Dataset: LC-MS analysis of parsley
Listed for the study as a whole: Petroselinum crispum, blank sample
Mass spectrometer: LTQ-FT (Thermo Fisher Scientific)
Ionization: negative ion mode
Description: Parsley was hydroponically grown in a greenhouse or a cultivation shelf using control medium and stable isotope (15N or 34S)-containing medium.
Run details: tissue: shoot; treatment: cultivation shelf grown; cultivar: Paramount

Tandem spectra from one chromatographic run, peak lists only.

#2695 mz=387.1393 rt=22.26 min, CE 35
341.173:100 340.317:38 339.187:8 153.038:4 225.039:4 267.033:2 197.115:1

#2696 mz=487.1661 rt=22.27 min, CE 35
392.195:100 339.865:65 148.121:62 176.158:48 234.758:43 470.303:41 147.090:36 338.243:34 307.222:18 356.866:17

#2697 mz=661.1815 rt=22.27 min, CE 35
629.241:100 471.273:76 585.327:58 643.347:23 513.187:22 453.223:11 567.314:9 601.398:8 619.343:4 553.170:4

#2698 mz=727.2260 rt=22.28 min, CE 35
387.181:100 475.236:3 385.106:3 224.889:2 681.099:1

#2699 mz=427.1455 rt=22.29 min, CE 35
339.193:100 381.221:58 164.972:26 408.841:21 383.143:18 329.333:15 265.100:12 328.103:8 147.940:8 339.962:5

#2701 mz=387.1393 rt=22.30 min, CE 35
341.172:100 340.231:32 339.217:9 225.087:5 153.072:4 197.022:2 267.094:1

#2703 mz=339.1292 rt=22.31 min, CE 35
207.083:100 208.059:25 160.941:7 100.962:2 233.074:2 113.082:1 125.078:1 162.087:1 158.973:1 293.121:1

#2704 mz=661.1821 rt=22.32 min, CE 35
629.280:100 471.320:71 585.308:55 643.122:26 513.306:22 495.258:11 567.243:10 601.287:5 452.961:5 619.244:4

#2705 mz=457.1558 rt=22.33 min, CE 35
344.261:100 412.110:88 399.013:31 440.336:28 322.987:28 428.318:26 342.265:21 369.029:20 343.084:17 411.310:15

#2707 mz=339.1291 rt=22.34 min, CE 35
207.076:100 208.117:20 160.952:7 100.930:2 233.057:2 293.138:2 113.017:2 161.953:1

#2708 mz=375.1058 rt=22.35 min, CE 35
339.166:100

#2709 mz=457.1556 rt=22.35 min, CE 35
337.275:100 412.263:94 440.154:56 281.066:53 277.176:48 423.335:47 296.041:42 413.194:41 345.972:38 398.304:30

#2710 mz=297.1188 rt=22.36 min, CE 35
251.148:100 253.131:6 279.138:5 134.908:2 198.923:2 254.139:2 176.948:2 160.924:2 147.121:2 269.057:1

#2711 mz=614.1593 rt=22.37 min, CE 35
516.389:100 596.393:92 569.765:47 582.213:43 542.958:28 334.334:18 423.318:16 553.453:15 272.006:15 510.311:9

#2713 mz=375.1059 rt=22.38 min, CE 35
339.175:100

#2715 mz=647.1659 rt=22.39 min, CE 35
471.233:100 629.292:52 571.312:21 605.360:18 499.318:15 553.221:14 587.385:12 585.241:11 481.251:10 411.177:5

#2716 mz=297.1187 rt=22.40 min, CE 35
251.140:100 253.068:7 235.218:2 279.316:2 255.072:2 270.122:2 161.093:2 116.895:2 205.050:1 146.850:1

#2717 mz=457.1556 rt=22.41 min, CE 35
375.268:100 415.346:58 413.387:56 324.969:33 363.393:28 441.403:28 339.384:22 369.177:21 391.219:15 439.460:14

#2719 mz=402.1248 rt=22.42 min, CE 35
356.139:100 384.240:54 292.005:34 311.920:34 340.228:23 316.059:23 372.177:14 357.015:10 357.831:10 199.135:7

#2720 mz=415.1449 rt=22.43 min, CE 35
369.267:100 339.170:50 371.913:5 371.230:4 312.949:4 223.125:2 297.322:2 397.356:1 331.247:1

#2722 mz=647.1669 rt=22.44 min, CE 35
471.300:100 629.270:57 587.303:22 571.384:17 605.327:16 499.267:12 553.306:11 585.326:8 481.263:7 439.288:7

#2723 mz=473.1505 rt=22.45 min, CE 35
383.277:100 428.757:44 439.511:41 456.402:36 457.211:22 353.238:20 429.504:18 341.233:17 437.242:13 455.447:12

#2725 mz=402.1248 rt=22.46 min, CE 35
384.350:100 383.400:96 366.037:84 269.125:70 360.018:64 355.843:60 286.261:43 290.103:34 341.769:25 358.134:21

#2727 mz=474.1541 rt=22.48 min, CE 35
456.418:100 430.459:74 353.202:56 455.250:47 345.246:34 424.985:28 276.838:25 454.467:21 301.212:18 298.161:17

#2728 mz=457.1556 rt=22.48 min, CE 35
375.181:100 439.414:95 413.282:88 339.397:55 370.923:41 440.477:35 286.038:34 279.275:33 441.279:30 369.318:28

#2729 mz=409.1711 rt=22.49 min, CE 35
363.225:100 365.179:49 391.222:8 271.908:5 305.070:4 291.257:4 261.079:4 399.852:4 143.021:3 274.789:3

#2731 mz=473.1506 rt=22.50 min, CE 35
306.144:100 457.118:51 456.398:43 454.132:42 384.119:42 370.117:28 428.137:26 312.180:24 269.955:20 430.120:15

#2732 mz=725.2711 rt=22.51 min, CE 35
544.826:100 384.925:77 603.094:74 383.063:73 559.356:48 708.194:38 593.170:34 533.075:33 627.473:19 607.241:18

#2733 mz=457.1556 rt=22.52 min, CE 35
413.305:100 369.159:39 359.748:16 333.333:13 441.130:12 415.260:10 343.904:8 175.091:7 299.195:7 375.167:7

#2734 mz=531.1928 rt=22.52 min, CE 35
190.975:100 513.027:32 339.362:27 369.398:22 475.704:18 316.230:14 487.421:14 484.985:11 290.095:7 291.216:7

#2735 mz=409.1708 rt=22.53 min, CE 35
363.219:100 365.229:60 275.227:6 391.325:5 229.267:4 333.242:4 335.407:4 248.031:3 389.453:3 273.157:3

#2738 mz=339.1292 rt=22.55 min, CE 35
207.063:100 161.006:7 293.218:3 100.917:2 112.973:2 233.102:2 125.008:1

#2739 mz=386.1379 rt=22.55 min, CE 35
340.235:100 339.232:11

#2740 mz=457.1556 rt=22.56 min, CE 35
413.091:100 369.284:51 375.295:36 383.316:29 413.874:28 440.881:27 423.224:22 390.840:22 341.173:17 442.160:17

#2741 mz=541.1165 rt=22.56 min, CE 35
495.271:100 481.134:89 201.080:83 496.991:73 395.083:51 440.674:31 523.274:25 289.159:20 394.149:17 383.145:17

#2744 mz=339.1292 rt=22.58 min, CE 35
207.039:100 160.993:7 293.056:3 101.013:2 159.031:2 233.103:1 112.985:1 124.999:1

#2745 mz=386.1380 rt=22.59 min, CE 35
340.267:100 339.186:6

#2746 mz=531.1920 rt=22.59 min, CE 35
191.044:100 485.115:22 519.121:17 413.237:13 424.898:9 513.470:9 401.124:7 443.012:6 511.705:5 344.049:5

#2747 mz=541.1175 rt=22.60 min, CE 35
496.976:100 200.907:57 495.164:54 395.268:48 506.282:25 413.253:24 394.188:21 480.785:16 481.507:12 339.130:11

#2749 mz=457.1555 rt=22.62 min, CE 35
411.195:100 338.910:71 413.026:64 410.179:42 439.654:21 381.348:20 438.944:20 395.299:16 369.452:13 337.106:11

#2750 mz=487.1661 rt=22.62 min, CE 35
469.337:100 146.982:35 403.009:31 339.160:26 218.047:26 340.204:25 223.014:22 423.377:18 309.366:9 440.112:8

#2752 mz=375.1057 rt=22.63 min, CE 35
339.179:100 341.205:47 191.162:8 214.979:5 359.099:3 258.991:2 331.288:2 289.036:2 309.161:2 334.151:2

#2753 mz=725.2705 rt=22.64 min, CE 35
705.366:100 385.085:78 342.122:29 278.285:28 559.319:15 706.379:13 443.177:12 595.746:11 678.760:11 383.389:7

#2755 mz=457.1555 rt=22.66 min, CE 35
339.178:100 411.137:68 160.940:44 439.173:39 429.067:34 223.047:33 367.170:13 309.344:11 307.171:8 383.033:7

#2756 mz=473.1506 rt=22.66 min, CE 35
453.250:100 427.275:78 455.192:65 428.246:35 429.305:29 380.967:28 443.525:24 358.276:21 402.185:21 281.030:17

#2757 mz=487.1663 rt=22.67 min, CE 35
469.097:100 339.083:86 341.122:49 147.013:41 204.141:22 306.945:21 467.389:20 441.391:20 175.098:10 399.000:9

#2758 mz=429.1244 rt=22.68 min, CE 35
383.167:100 339.294:49 341.210:13 385.043:3 410.955:3 323.149:2 376.449:2 383.803:2 385.951:2 281.206:2

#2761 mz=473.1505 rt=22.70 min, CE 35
455.177:100 427.137:45 429.051:39 453.129:29 386.865:19 132.822:17 355.406:11 415.312:11 341.140:8 269.047:7

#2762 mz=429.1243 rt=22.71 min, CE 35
383.247:100 339.278:42 341.405:8 367.869:3 196.051:3 311.138:3 355.022:2 134.942:2 272.992:1 334.271:1

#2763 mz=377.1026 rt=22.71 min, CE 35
339.198:100 341.266:49 214.971:6 259.170:4 191.100:3 333.696:2 271.144:2 331.364:2 314.063:2 289.937:1

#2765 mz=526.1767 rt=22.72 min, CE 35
395.115:100 467.080:60 509.212:59 482.173:59 483.287:53 484.302:44 497.797:42 437.338:40 393.832:38 345.242:35

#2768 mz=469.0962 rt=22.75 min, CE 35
422.940:100 385.047:81 339.177:24 424.993:6 451.308:5 367.398:4 288.169:4 341.050:3 309.157:2 452.134:2

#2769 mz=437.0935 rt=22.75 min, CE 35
391.066:100 339.256:53 418.669:50 353.436:33 267.111:28 304.907:26 401.267:25 340.328:23 319.312:23 303.314:22

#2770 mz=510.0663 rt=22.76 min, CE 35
378.045:100 379.208:72 392.217:25 420.117:20 244.147:18 334.159:17 302.115:9 389.409:8 492.214:7 259.878:6

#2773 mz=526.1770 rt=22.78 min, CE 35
482.190:100 393.868:66 484.504:5 485.327:4 390.269:4 439.220:3 309.024:3 339.327:3 509.443:2 392.209:2

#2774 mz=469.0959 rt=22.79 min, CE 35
422.855:100 385.084:56 339.135:27 451.203:10 383.104:5 356.344:4 322.297:4 434.275:3 405.325:3 279.197:3

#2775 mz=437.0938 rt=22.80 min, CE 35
391.275:100 303.067:86 392.214:43 319.065:38 339.280:34 215.146:32 299.214:29 347.147:24 419.296:21 365.292:20

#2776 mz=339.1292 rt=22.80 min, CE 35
208.065:100 207.078:70 209.144:50 295.113:21 179.035:17 161.032:14 112.971:10 323.085:8 162.168:7 297.045:6

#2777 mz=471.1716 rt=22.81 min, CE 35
424.971:100 387.089:83 427.157:24 219.138:16 381.062:10 453.056:9 341.074:8 288.898:8 291.129:6 326.999:5

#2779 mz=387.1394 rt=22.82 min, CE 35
341.220:100 153.095:6 225.065:4 340.077:4 339.179:4 266.928:2 197.092:1

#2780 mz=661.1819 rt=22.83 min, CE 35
629.198:100 471.196:68 585.334:46 513.290:22 643.214:15 601.218:9 567.327:8 619.342:8 495.184:5 435.222:4

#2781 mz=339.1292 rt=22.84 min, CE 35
208.040:100 207.063:76 209.165:62 178.998:41 295.061:32 323.144:20 101.013:12 160.851:11 130.894:8 112.993:7

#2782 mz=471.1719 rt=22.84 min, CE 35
425.120:100 427.434:74 387.166:37 352.811:18 214.205:12 384.816:12 295.074:11 339.324:10 441.193:8 337.046:8

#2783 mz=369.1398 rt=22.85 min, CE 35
207.039:100 323.092:41 161.012:25 113.026:7 325.122:5 276.994:3 124.991:3 191.214:3 285.065:3 158.972:2

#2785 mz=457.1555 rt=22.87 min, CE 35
414.299:100 440.165:70 439.246:56 394.894:51 368.284:48 305.204:30 297.081:29 340.345:23 383.933:21 378.408:16

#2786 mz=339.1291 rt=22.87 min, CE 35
207.072:100 208.036:45 160.990:7 162.025:3 113.028:2 294.182:2 159.025:2 233.173:1

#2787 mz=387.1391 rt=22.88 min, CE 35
341.256:100 339.236:6 225.034:3 152.983:3 196.967:1

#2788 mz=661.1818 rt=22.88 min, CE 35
629.359:100 471.311:62 585.423:32 513.278:22 643.324:21 619.194:15 601.285:7 567.358:7 453.281:3 587.221:3

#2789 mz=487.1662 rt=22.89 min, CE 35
356.185:100 426.179:88 470.319:65 238.163:61 442.137:53 338.963:45 268.002:40 451.120:33 340.139:28 468.695:24

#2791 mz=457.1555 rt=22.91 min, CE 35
412.443:100 374.042:87 385.766:74 287.905:70 413.704:51 393.263:50 440.376:37 363.062:31 336.365:26 284.078:22

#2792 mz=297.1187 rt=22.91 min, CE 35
251.143:100 278.886:2 253.160:1

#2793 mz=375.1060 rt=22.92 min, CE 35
339.161:100 256.944:4 357.167:4

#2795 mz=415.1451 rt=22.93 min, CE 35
370.231:100 369.333:17 340.331:1 371.068:1

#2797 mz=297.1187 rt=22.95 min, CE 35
251.068:100 253.146:1 161.003:1 279.297:1

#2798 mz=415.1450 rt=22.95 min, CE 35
370.239:100 369.099:8 397.457:1

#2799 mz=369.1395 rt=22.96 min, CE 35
207.063:100 161.001:31 323.088:8 158.908:6 112.961:5 142.949:2 179.097:2 118.989:2 351.322:1 306.795:1

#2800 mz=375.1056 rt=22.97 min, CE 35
339.173:100 329.102:2 357.208:1 331.396:1

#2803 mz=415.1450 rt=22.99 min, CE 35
369.199:100

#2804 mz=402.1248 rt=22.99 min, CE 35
356.009:100 284.047:64 384.064:64 340.239:47 313.853:41 280.204:41 219.980:38 343.980:32 239.282:24 317.978:22

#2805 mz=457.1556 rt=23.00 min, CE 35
413.248:100 369.231:36 375.206:27 363.314:21 428.343:13 414.943:12 325.063:11 421.340:9 373.284:9 381.471:8

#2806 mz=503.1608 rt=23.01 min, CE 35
384.994:100 484.228:78 485.288:67 456.423:30 416.961:21 459.202:20 457.260:17 383.136:16 483.280:14 251.301:10

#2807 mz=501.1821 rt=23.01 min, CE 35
383.203:100 339.300:81 481.254:58 455.288:44 369.196:22 401.207:18 218.030:7 309.185:7 483.268:6 482.369:5

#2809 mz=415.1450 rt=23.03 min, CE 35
369.199:100

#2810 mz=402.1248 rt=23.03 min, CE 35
356.007:100 318.260:45 324.144:35 314.390:29 358.332:24 343.031:22 302.089:17 330.036:15 340.229:10 315.230:9

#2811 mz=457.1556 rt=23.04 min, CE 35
413.324:100 441.119:30 287.348:20 369.132:20 415.138:9 306.224:7 375.124:7 374.083:5 304.149:5 295.939:4

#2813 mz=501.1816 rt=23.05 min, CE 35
339.116:100 383.195:99 481.280:76 455.217:57 369.209:38 158.993:15 161.078:12 192.867:11 345.097:10 411.094:9

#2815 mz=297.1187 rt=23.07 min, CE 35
252.101:100 251.097:10 254.010:3 280.083:1

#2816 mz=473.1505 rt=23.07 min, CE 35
456.117:100 430.406:46 428.066:26 366.907:25 387.401:19 388.188:19 427.114:18 390.273:16 394.315:15 455.172:13

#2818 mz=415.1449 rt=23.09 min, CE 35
371.091:100 369.453:11 399.252:8 372.092:4 341.171:4 373.668:2 284.074:2 285.124:2 381.200:1 372.860:1

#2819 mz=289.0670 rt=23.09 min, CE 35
242.997:100 188.887:41 132.908:41 244.956:7 169.003:7 247.053:7 271.084:7 114.863:6 229.100:6 127.138:3

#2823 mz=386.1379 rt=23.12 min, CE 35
340.270:100 339.261:13

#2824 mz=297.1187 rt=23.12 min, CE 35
252.206:100 280.145:3 283.951:3 253.810:3 223.956:2 172.882:1 136.018:1

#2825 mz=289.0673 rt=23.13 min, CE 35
243.169:100 132.998:31 189.024:24 244.966:8 169.105:7 241.127:4 117.066:4 136.832:4 174.871:3 114.843:3

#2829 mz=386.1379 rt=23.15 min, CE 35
340.195:100 341.876:1

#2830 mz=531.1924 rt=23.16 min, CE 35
190.938:100 413.313:100 511.225:85 399.135:60 487.372:45 513.363:43 439.372:40 512.469:30 485.431:27 237.060:25

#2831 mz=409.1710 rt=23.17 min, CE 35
363.207:100 365.119:31 179.119:11 375.231:4 319.163:4 337.152:4 257.260:3 277.265:3 381.280:2 133.015:2

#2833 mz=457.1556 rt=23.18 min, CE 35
369.318:100 340.409:68 411.283:63 291.062:46 341.242:45 327.092:37 298.036:32 374.334:31 439.445:30 396.092:22

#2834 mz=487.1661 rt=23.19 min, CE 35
469.276:100 353.410:79 440.716:68 441.433:45 339.340:42 286.907:40 272.209:38 426.390:33 341.391:32 400.227:29

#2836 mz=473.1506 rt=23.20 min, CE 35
180.080:100 456.182:69 455.290:40 430.038:38 162.952:28 428.338:26 410.400:18 341.101:18 388.058:16 438.286:14

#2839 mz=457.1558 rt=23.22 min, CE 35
411.238:100 341.286:83 339.215:54 288.103:44 413.351:34 287.095:32 369.417:28 349.277:24 350.968:24 439.391:23

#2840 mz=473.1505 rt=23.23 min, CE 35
455.229:100 427.204:88 453.217:51 341.254:44 259.151:29 179.894:25 342.330:18 399.360:13 409.202:11 222.159:10

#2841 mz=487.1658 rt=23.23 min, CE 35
469.077:100 440.983:92 478.343:56 442.394:50 359.119:32 339.135:30 367.255:23 383.289:23 397.173:23 299.691:23

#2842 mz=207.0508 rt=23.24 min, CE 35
160.950:100 100.962:8 116.906:6 112.918:6 163.001:5 143.055:4 158.995:4 72.992:2 98.917:2 189.215:2

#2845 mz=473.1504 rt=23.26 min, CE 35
427.118:100 454.763:40 453.268:19 342.154:17 409.331:16 428.778:14 387.039:9 132.912:9 337.266:9 429.396:8

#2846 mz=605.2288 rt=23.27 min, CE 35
265.194:100 561.185:5 543.338:5 482.883:4 587.266:3 595.802:2 509.924:2 473.346:2 214.932:2 569.642:1

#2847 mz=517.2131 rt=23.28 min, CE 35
499.154:100 452.908:52 473.410:47 461.125:46 379.215:37 369.397:31 357.149:31 341.201:30 177.072:26 370.964:25

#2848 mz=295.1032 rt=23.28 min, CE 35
251.148:100 179.002:67 224.953:38 249.154:32 112.939:15 181.122:14 142.915:13 148.991:10 133.034:9 277.166:9

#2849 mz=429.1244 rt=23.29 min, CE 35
383.220:100 339.193:19 341.220:9 296.960:5 411.268:4 357.329:2 248.235:2 384.956:1 355.836:1 385.863:1

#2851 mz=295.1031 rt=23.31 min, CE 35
251.125:100 179.034:81 225.014:67 249.132:18 132.915:14 143.022:14 118.886:11 173.170:10 113.041:10 116.971:9

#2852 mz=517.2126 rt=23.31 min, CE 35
402.462:100 265.153:86 499.224:74 176.951:64 474.171:50 470.979:48 473.325:39 497.389:34 321.207:33 276.847:22

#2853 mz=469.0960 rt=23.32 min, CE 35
385.058:100 422.971:91 339.290:25 424.792:9 365.030:6 348.338:6 235.127:5 307.300:5 451.278:5 425.408:5

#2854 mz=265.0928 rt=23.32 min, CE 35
118.981:100 88.885:65 100.974:56 112.930:53 142.974:52 130.935:39 178.966:34 160.966:20 218.913:18 87.000:16

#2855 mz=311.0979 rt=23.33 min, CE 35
265.061:100 267.099:29 293.269:29 161.131:21 130.897:20 137.010:19 271.032:18 155.040:17 113.138:16 292.147:15

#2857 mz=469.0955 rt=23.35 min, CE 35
423.010:100 385.071:95 339.212:26 425.151:13 383.279:8 389.252:5 239.296:5 288.916:4 262.311:4 451.236:4

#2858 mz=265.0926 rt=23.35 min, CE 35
118.942:100 113.001:93 88.950:91 142.903:85 101.013:81 178.959:62 160.898:49 130.946:29 86.972:24 219.166:16

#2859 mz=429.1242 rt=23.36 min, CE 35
383.085:100 339.235:14 341.144:3 176.976:2 411.275:2 385.431:1

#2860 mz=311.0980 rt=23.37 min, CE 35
265.029:100 293.231:73 267.047:41 237.117:38 129.013:32 99.038:31 219.102:25 223.133:25 155.136:22 116.943:21

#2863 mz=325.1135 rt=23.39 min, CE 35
181.021:100 223.028:25 163.062:22 124.974:8 281.122:6 279.081:5 161.001:4 233.102:3 307.095:3 142.812:2
